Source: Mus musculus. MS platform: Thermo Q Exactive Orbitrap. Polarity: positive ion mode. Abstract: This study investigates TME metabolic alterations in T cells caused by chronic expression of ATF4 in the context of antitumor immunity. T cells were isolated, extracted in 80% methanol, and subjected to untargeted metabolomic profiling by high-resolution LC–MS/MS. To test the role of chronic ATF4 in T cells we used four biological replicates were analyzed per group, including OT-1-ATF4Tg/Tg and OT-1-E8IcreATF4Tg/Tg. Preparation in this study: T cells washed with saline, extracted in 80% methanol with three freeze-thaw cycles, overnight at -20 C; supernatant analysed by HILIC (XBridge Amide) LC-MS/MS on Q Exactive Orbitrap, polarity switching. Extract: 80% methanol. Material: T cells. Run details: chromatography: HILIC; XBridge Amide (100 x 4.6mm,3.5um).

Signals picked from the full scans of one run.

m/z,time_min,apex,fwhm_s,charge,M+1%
394.2884,9.84,6.0e4,27,-,-
162.1040,9.84,5.1e4,20,-,-
190.1296,9.84,4.5e4,12,-,-
170.1174,9.84,4.5e4,42,-,-
465.3066,9.84,3.8e4,14,-,-
114.0549,9.84,3.7e4,39,-,-
273.2166,9.84,3.4e4,10,-,-
220.1175,9.84,3.1e4,51,-,-
376.2579,9.84,2.6e4,70,-,-
90.0589,9.84,2.4e4,17,-,-
286.2481,9.84,2.2e4,10,-,-
76.0756,9.87,3.2e5,5,-,-
133.0735,9.87,1.2e5,14,-,-
249.1551,9.87,2.2e4,7,-,-
178.9924,9.90,3.7e5,14,-,-
156.1017,9.90,2.0e5,17,-,-
366.9429,9.90,1.2e5,12,-,-
251.0692,9.90,1.2e5,12,-,-
132.0819,9.90,9.4e4,20,-,-
404.8988,9.90,7.2e4,12,-,-
334.9954,9.90,6.7e4,12,-,-
255.0642,9.90,6.7e4,10,-,-
132.1261,9.90,5.4e4,17,-,-
382.9169,9.90,4.7e4,10,-,-
263.1457,9.90,4.3e4,7,-,-
196.9645,9.90,4.3e4,10,-,-
132.1194,9.90,2.2e4,12,-,-
244.1903,9.90,1.8e4,14,-,-
210.9402,9.93,2.5e5,12,-,-
350.9691,9.93,1.4e5,12,-,-
372.9511,9.93,8.3e4,12,-,-
212.9383,9.93,3.4e4,12,-,-
254.1605,9.96,1.0e5,32,-,-
388.9250,9.96,9.4e4,12,-,-
162.1178,9.96,3.6e4,15,-,-
560.9018,9.96,3.2e4,10,-,-
356.9768,9.96,2.5e4,9,-,-
544.9281,9.96,2.0e4,9,-,-
74.0600,9.99,4.1e5,44,-,-
116.1069,9.99,7.8e4,32,-,-
232.9220,9.99,5.8e4,14,-,-
91.0946,9.99,3.7e4,27,-,-
244.0938,9.99,3.5e4,20,-,-
162.1213,9.99,3.2e4,14,-,-
247.1659,9.99,2.7e4,48,-,-
326.1073,9.99,2.3e4,7,-,-
135.0472,10.01,5.9e4,20,-,-
216.9482,10.01,5.3e4,14,-,-
177.1343,10.01,4.8e4,24,-,-
259.2013,10.01,2.9e4,19,-,-
178.0859,10.01,2.6e4,12,-,-
184.0939,10.01,2.5e4,12,-,-
268.8985,10.01,2.4e4,7,-,-
163.1094,10.01,2.3e4,14,-,-
122.9642,10.01,1.8e4,9,-,-
137.0456,10.01,1.8e4,20,-,-
180.0031,10.04,4.5e4,9,-,-
164.0292,10.04,3.2e4,9,-,-
166.0804,10.04,2.5e4,36,-,-
176.1391,10.07,9.3e4,38,-,-
193.1544,10.07,5.6e4,17,-,-
118.0903,10.07,4.8e4,34,-,-
451.3270,10.07,4.4e4,10,-,-
114.0315,10.07,4.2e4,10,-,-
98.0581,10.07,3.6e4,14,-,-
246.2173,10.07,2.4e4,8,-,-
134.1286,10.07,2.1e4,7,-,-
118.0611,10.10,1.4e5,19,-,-
390.0097,10.10,4.7e4,27,-,-
405.9838,10.10,3.9e4,5,-,-
336.1923,10.10,2.0e4,12,-,-
374.0359,10.10,1.9e4,27,-,-
360.1491,10.10,1.7e4,17,-,-
368.0281,10.13,1.2e5,30,-,-
84.0440,10.13,1.1e5,7,-,-
384.0019,10.13,5.1e4,29,-,-
171.1126,10.13,5.0e4,104,-,-
135.1012,10.13,3.0e4,300,-,-
198.1234,10.13,2.3e4,67,-,-
230.1858,10.13,2.1e4,32,-,-
202.1435,10.13,1.8e4,13,-,-
164.0817,10.13,1.6e4,22,-,-
148.0531,10.15,2.0e5,10,-,-
132.0968,10.15,2.0e5,70,-,-
207.1126,10.15,5.2e4,15,-,-
147.0892,10.15,4.7e4,12,-,-
659.1369,10.15,4.5e4,20,-,-
146.0861,10.15,2.9e4,10,-,-
215.1023,10.15,2.5e4,144,-,-
236.1390,10.15,2.0e4,34,-,-
104.0528,10.15,1.9e4,34,-,-
213.1231,10.18,4.4e5,25,1,12
173.0919,10.18,2.4e5,10,-,-
173.1283,10.18,2.2e5,37,-,-
637.1551,10.18,2.2e5,10,1,24
148.0651,10.18,2.0e5,24,1,14
653.1290,10.18,1.4e5,12,1,20
271.2012,10.18,1.4e5,15,-,-
148.0511,10.18,8.7e4,17,-,-
179.0483,10.18,7.6e4,12,-,-
